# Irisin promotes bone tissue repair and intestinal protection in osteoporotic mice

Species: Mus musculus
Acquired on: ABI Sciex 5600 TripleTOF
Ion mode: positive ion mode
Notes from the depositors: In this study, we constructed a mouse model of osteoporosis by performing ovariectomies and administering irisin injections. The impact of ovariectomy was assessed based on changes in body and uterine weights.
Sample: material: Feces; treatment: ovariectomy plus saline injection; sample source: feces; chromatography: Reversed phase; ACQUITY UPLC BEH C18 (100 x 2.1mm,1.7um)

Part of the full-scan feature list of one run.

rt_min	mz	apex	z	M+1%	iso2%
1.79	187.145	5.7e6	2	18	-
1.79	351.177	2.4e6	1	14	-
1.79	142.123	2.3e6	-	-	-
1.79	214.119	2.0e6	-	-	-
1.79	210.077	1.3e6	-	-	-
1.79	238.094	1.2e6	-	-	-
1.79	226.119	8.9e5	-	-	-
1.79	122.097	7.5e5	-	-	-
1.79	293.150	7.3e5	-	-	-
1.80	196.097	2.4e6	-	-	-
1.80	172.097	1.2e6	-	-	-
1.80	257.132	1.1e6	1	29	-
1.80	259.166	8.6e5	-	-	-
1.82	144.048	5.0e6	-	-	-
1.82	267.135	2.9e6	1	12	-
1.83	263.097	1.4e6	-	-	-
1.83	127.029	1.2e6	-	-	-
1.83	226.137	8.5e5	-	-	-
1.84	87.045	5.8e6	-	-	-
1.84	247.129	4.0e6	1	11	-
1.84	257.150	1.6e6	-	-	-
1.84	316.151	1.6e6	-	-	-
1.84	151.123	1.6e6	-	-	-
1.84	281.114	1.4e6	-	-	-
1.84	209.985	1.3e6	-	-	-
1.84	348.177	9.6e5	-	-	-
1.84	273.145	9.4e5	-	-	-
1.84	211.132	8.0e5	-	-	-
1.84	320.182	7.9e5	-	-	-
1.85	199.108	4.2e6	-	-	-
1.85	379.208	4.0e6	1	19	-
1.85	377.193	3.8e6	1	17	-
1.85	199.144	2.7e6	-	-	-
1.85	288.192	2.4e6	-	-	-
1.85	266.125	1.5e6	-	-	-
1.85	211.108	1.3e6	-	-	-
1.85	310.177	1.2e6	-	-	-
1.85	173.165	1.2e6	-	-	-
1.85	285.181	8.6e5	-	-	-
1.85	285.145	7.6e5	-	-	-
1.86	280.212	3.6e6	1	13	-
1.86	231.146	3.3e6	-	-	-
1.86	279.102	2.1e6	-	-	-
1.86	243.656	1.3e6	-	-	-
1.86	253.101	7.6e5	-	-	-
1.86	173.129	7.0e5	-	-	-
1.87	224.056	2.9e6	-	-	-
1.87	190.144	2.1e6	-	-	-
1.87	117.055	1.1e6	-	-	-
1.87	243.098	9.8e5	-	-	-
1.87	229.658	8.8e5	-	-	-
1.87	334.198	8.7e5	-	-	-
1.87	253.155	8.5e5	-	-	-
1.87	170.545	7.2e5	-	-	-
1.87	182.053	6.9e5	-	-	-
1.89	250.165	2.8e6	-	-	-
1.89	243.134	2.4e6	-	-	-
1.89	275.197	2.0e6	-	-	-
1.89	243.050	2.0e6	-	-	-
1.89	261.061	1.7e6	-	-	-
1.89	318.166	1.6e6	-	-	-
1.89	139.075	1.3e6	-	-	-
1.89	210.113	1.3e6	-	-	-
1.89	120.076	9.1e5	-	-	-
1.89	317.182	9.0e5	-	-	-
1.89	148.112	8.3e5	-	-	-
1.89	215.655	8.1e5	-	-	-
1.89	289.155	7.3e5	-	-	-
1.90	225.160	1.9e6	-	-	-
1.90	272.161	1.6e6	-	-	-
1.90	490.192	1.3e6	-	-	-
1.90	280.165	1.1e6	-	-	-
1.90	299.197	9.9e5	-	-	-
1.90	171.113	9.6e5	-	-	-
1.90	209.092	8.3e5	-	-	-
1.90	237.099	7.6e5	-	-	-
1.91	244.118	5.6e6	1	14	-
1.91	262.129	2.4e6	-	-	-
1.91	220.137	1.2e6	-	-	-
1.91	255.145	9.8e5	-	-	-
1.91	276.108	9.4e5	-	-	-
1.91	344.182	9.0e5	-	-	-
1.91	232.155	8.4e5	-	-	-
1.92	131.049	7.3e6	1	11	-
1.92	149.060	5.5e6	1	12	-
1.92	107.049	4.7e6	-	-	-
1.92	267.098	3.4e6	1	17	-
1.92	318.203	3.3e6	-	-	-
1.92	167.084	3.0e6	-	-	-
1.92	231.134	2.7e6	-	-	-
1.92	77.039	1.6e6	-	-	-
1.92	332.182	1.5e6	-	-	-
1.92	329.207	1.3e6	-	-	-
1.92	93.070	1.2e6	-	-	-
1.92	121.078	1.2e6	-	-	-
1.92	316.187	1.0e6	-	-	-
1.92	256.118	9.9e5	-	-	-
1.92	324.156	9.5e5	-	-	-
1.92	404.228	8.9e5	-	-	-
1.92	360.202	8.3e5	-	-	-
1.92	190.087	7.1e5	-	-	-
1.93	255.171	5.3e6	-	-	-
1.93	168.029	4.8e6	-	-	-
1.93	260.161	3.0e6	-	-	-
1.93	200.092	2.9e6	-	-	-
1.93	295.129	2.6e6	-	-	-
1.93	349.197	2.0e6	-	-	-
1.93	379.187	1.8e6	-	-	-
1.93	271.177	1.6e6	-	-	-
1.93	441.187	1.6e6	-	-	-
1.93	304.187	1.4e6	-	-	-
1.93	297.145	1.3e6	-	-	-
1.93	213.135	1.3e6	-	-	-
1.93	363.141	1.2e6	-	-	-
1.93	346.198	1.1e6	-	-	-
1.93	322.130	1.0e6	-	-	-
1.93	311.124	1.0e6	-	-	-
1.93	237.650	9.9e5	-	-	-
1.93	282.193	9.5e5	-	-	-
1.93	362.192	9.1e5	-	-	-
1.93	240.102	8.9e5	-	-	-
1.93	281.107	7.6e5	-	-	-
1.93	364.188	7.0e5	-	-	-
1.93	359.229	6.9e5	-	-	-
1.94	246.145	4.0e6	-	-	-
1.94	272.124	2.1e6	-	-	-
1.94	232.118	1.5e6	-	-	-
1.94	195.149	1.4e6	-	-	-
1.94	99.014	8.2e5	-	-	-
1.94	262.075	7.9e5	-	-	-
1.95	294.182	1.9e6	-	-	-
1.95	255.134	1.8e6	-	-	-
1.95	274.177	1.7e6	-	-	-
1.95	249.127	1.6e6	-	-	-
1.95	259.130	1.5e6	-	-	-
1.97	227.103	2.7e6	1	11	-
1.97	220.155	1.4e6	-	-	-
1.97	328.223	1.1e6	-	-	-
1.97	157.134	1.0e6	-	-	-
1.97	227.127	9.6e5	-	-	-
1.97	239.140	9.1e5	-	-	-
1.97	337.162	8.6e5	-	-	-
1.97	322.150	7.5e5	-	-	-
1.98	228.051	5.3e6	1	9	-
1.98	349.176	4.3e6	1	18	-
1.98	242.187	2.9e6	-	-	-
1.98	214.108	2.6e6	-	-	-
1.98	224.092	1.5e6	-	-	-
1.98	151.087	1.4e6	-	-	-
1.98	204.137	1.3e6	-	-	-
1.98	174.113	1.3e6	-	-	-
1.98	208.134	1.1e6	-	-	-
1.98	343.198	8.6e5	-	-	-
1.99	203.055	5.6e6	1	9	-
1.99	281.150	4.6e6	1	13	-
1.99	247.112	2.2e6	-	-	-
1.99	196.097	2.1e6	-	-	-
1.99	143.118	1.7e6	-	-	-
1.99	125.071	1.6e6	-	-	-
1.99	185.045	1.3e6	-	-	-
1.99	160.097	1.2e6	-	-	-
1.99	360.213	1.1e6	-	-	-
1.99	381.187	8.7e5	-	-	-
1.99	231.084	7.8e5	-	-	-
1.99	251.139	7.0e5	-	-	-
2.00	195.123	4.0e6	-	-	-
2.00	242.100	3.4e6	-	-	-
2.00	150.050	2.7e6	-	-	-
2.00	159.055	2.2e6	-	-	-
2.00	280.119	1.8e6	-	-	-
2.00	158.036	1.3e6	-	-	-
2.00	184.097	8.8e5	-	-	-
2.01	202.108	1.7e6	-	-	-
2.01	276.171	1.4e6	-	-	-
2.01	170.563	9.4e5	-	-	-
2.01	330.166	7.6e5	-	-	-
2.01	284.125	7.2e5	-	-	-
2.02	223.108	4.7e6	1	10	-
2.02	226.108	3.3e6	-	-	-
2.02	237.124	2.4e6	-	-	-
2.02	324.239	1.6e6	-	-	-
2.02	302.172	1.3e6	-	-	-
2.02	395.203	8.0e5	-	-	-
2.02	243.674	7.2e5	-	-	-
2.04	332.219	2.3e6	-	-	-
2.04	269.187	2.2e6	-	-	-
2.04	217.105	2.1e6	-	-	-
2.04	146.060	2.0e6	-	-	-
2.04	337.104	1.1e6	-	-	-
2.04	248.114	9.5e5	-	-	-
2.04	206.118	8.6e5	-	-	-
2.04	268.137	7.2e5	-	-	-
2.04	183.077	6.9e5	-	-	-
2.05	218.103	1.1e6	-	-	-
2.05	385.161	7.6e5	-	-	-
2.05	239.187	7.5e5	-	-	-
2.06	209.129	3.6e6	-	-	-
2.06	170.129	7.9e5	-	-	-
2.07	304.167	8.4e5	-	-	-
2.07	186.186	7.9e5	-	-	-
